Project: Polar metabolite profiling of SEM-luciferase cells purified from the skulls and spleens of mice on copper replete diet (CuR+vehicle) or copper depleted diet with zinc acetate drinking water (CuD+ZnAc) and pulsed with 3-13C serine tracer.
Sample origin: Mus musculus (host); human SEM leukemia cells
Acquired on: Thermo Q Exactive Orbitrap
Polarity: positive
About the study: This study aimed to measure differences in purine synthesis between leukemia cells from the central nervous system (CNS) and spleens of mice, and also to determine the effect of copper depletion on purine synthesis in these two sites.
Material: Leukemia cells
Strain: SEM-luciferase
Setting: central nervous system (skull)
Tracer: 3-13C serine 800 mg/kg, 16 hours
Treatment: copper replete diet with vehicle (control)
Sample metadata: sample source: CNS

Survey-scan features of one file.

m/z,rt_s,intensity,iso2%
124.086,12,4.2e6,-
74.096,27,1.8e7,-
124.086,43,1.0e7,-
74.096,46,1.5e7,-
85.076,49,1.6e6,-
74.096,51,1.4e7,-
112.086,54,2.6e6,-
73.076,65,1.7e6,-
74.096,70,1.3e7,-
85.076,70,1.8e6,-
124.086,77,8.1e6,-
74.096,84,1.0e7,-
124.086,98,1.2e7,-
904.562,101,5.7e6,18
788.513,101,2.2e6,-
812.513,101,1.7e6,-
627.500,101,1.5e6,17
790.529,102,2.9e6,-
902.547,102,2.1e6,-
124.086,105,2.0e7,-
98.071,105,3.9e6,-
85.076,105,3.0e6,-
87.399,106,1.8e6,-
831.541,106,1.8e6,-
858.570,107,2.7e6,-
763.562,107,2.1e6,-
724.494,107,2.0e6,20
772.588,107,1.6e6,-
767.508,107,1.6e6,-
806.537,109,1.2e7,-
836.585,109,8.1e6,-
796.588,109,6.9e6,-
835.572,109,4.9e6,-
833.556,109,4.9e6,-
780.522,109,3.7e6,-
814.599,109,3.7e6,-
744.556,109,2.4e6,-
854.539,109,2.1e6,-
856.554,109,1.7e6,-
860.586,109,1.6e6,-
810.568,111,5.1e7,25
782.537,111,4.5e7,-
808.553,111,3.8e7,-
732.520,111,2.6e7,23
768.557,111,7.4e6,25
794.573,111,7.1e6,-
557.161,111,5.8e6,6
756.521,111,5.5e6,-
768.521,111,4.2e6,23
766.505,111,3.0e6,-
838.599,111,2.8e6,-
718.540,111,2.6e6,22
90.066,111,1.5e6,-
760.552,112,7.9e7,14
786.568,112,6.7e7,-
758.537,112,3.9e7,-
784.552,112,3.9e7,-
788.582,112,2.7e7,11
703.541,112,1.9e7,15
834.568,112,9.2e6,-
832.553,112,8.0e6,-
449.322,112,7.0e6,-
399.228,112,5.3e6,-
311.173,112,4.6e6,-
746.572,112,4.0e6,13
706.504,112,3.8e6,-
356.226,112,3.6e6,-
797.592,112,3.5e6,11
442.011,112,3.3e6,14
730.504,112,3.0e6,-
701.525,112,2.9e6,-
752.526,112,2.7e6,-
84.508,112,2.6e6,-
744.519,112,2.2e6,-
87.399,112,2.1e6,-
746.534,112,2.0e6,-
440.332,112,1.9e6,-
473.980,112,1.9e6,19
772.552,112,1.6e6,-
393.266,113,2.1e7,3
421.294,113,1.0e7,-
434.287,113,3.8e6,-
830.537,113,2.9e6,-
766.542,113,2.8e6,-
84.507,113,1.8e6,-
396.310,113,1.8e6,-
484.354,113,1.5e6,-
376.240,114,9.8e6,4
477.350,114,1.7e6,-
308.267,117,1.7e6,-
358.184,118,6.5e6,-
450.326,118,1.8e6,-
85.076,119,3.6e6,-
149.059,119,2.0e6,-
427.364,120,2.5e6,-
264.071,120,2.4e6,30
740.430,120,1.6e6,-
652.377,121,7.1e6,7
524.337,121,7.0e6,7
648.345,121,5.9e6,-
496.309,121,5.9e6,-
692.372,121,4.2e6,10
696.404,121,3.2e6,-
522.322,121,2.5e6,-
357.219,121,2.2e6,-
736.399,121,2.2e6,-
426.334,121,2.1e6,-
379.229,122,2.0e6,-
377.214,122,1.6e6,-
226.177,123,1.1e7,-
400.320,123,8.2e6,4
244.184,123,7.9e6,-
459.041,123,2.8e6,-
289.239,123,2.8e6,-
302.232,123,1.8e6,-
398.304,123,1.5e6,-
608.350,125,1.1e7,7
372.291,125,2.8e6,-
649.349,125,1.9e6,-
564.325,126,1.6e7,6
604.319,126,7.7e6,-
476.277,127,2.2e7,5
520.299,127,1.9e7,4
560.293,127,9.3e6,5
74.096,127,7.0e6,-
648.224,127,3.8e6,-
251.179,127,2.1e6,-
212.162,127,2.1e6,-
497.313,127,1.6e6,-
432.254,128,2.0e7,-
124.086,128,1.1e7,-
516.268,128,8.0e6,-
388.234,132,2.2e7,3
472.246,132,5.9e6,-
428.223,132,3.9e6,-
238.094,132,3.3e6,37
222.028,132,1.8e6,-
371.208,132,1.6e6,-
456.254,132,1.5e6,-
344.211,133,2.0e7,3
327.187,133,3.7e6,-
180.101,133,2.1e6,-
300.190,134,1.1e7,26
283.165,134,7.3e6,-
224.080,134,3.9e6,32
847.222,134,3.7e6,17
328.219,134,2.1e6,-
384.203,134,1.8e6,-
288.207,135,9.3e6,-
239.061,135,1.7e6,-
73.076,137,2.8e6,-
112.086,137,2.4e6,-
284.197,137,1.9e6,-
239.144,138,8.8e6,-
256.169,138,2.3e6,-
192.158,141,8.5e6,-
196.096,141,2.2e6,-
195.122,144,1.1e7,-
240.176,144,1.9e6,-
124.086,145,9.9e6,-
114.091,146,2.8e6,-
260.178,148,6.3e6,-
167.081,151,2.9e6,-
416.998,151,1.9e6,-
85.076,152,1.9e6,-
151.096,154,4.2e6,-
130.086,156,3.6e6,-
98.071,159,2.3e6,-
73.076,159,1.7e6,-
221.107,161,1.8e6,-
246.164,164,5.5e6,-
124.086,167,2.2e7,-
98.071,167,2.9e6,-
153.065,168,2.4e6,-
123.055,171,1.2e7,-
473.980,172,4.2e6,14
878.848,172,2.2e6,42
450.907,173,1.4e7,13
477.920,173,1.1e7,17
130.158,173,6.8e6,-
873.892,173,6.2e6,30
466.878,173,3.8e6,19
204.121,173,2.5e6,-
160.132,173,1.7e6,-
232.149,180,1.9e8,1
124.086,181,6.2e6,-
410.918,183,2.9e6,-
445.952,184,1.7e8,12
185.091,185,3.6e6,-
647.424,187,1.9e7,-
448.950,188,3.8e6,-
841.920,188,2.4e6,-
257.070,189,2.0e6,-
648.427,190,9.5e6,-
124.086,190,4.0e6,-
124.086,203,5.9e6,-
130.158,204,6.9e6,-
202.106,206,1.5e6,-
218.135,208,1.3e7,-
180.086,208,2.5e6,-
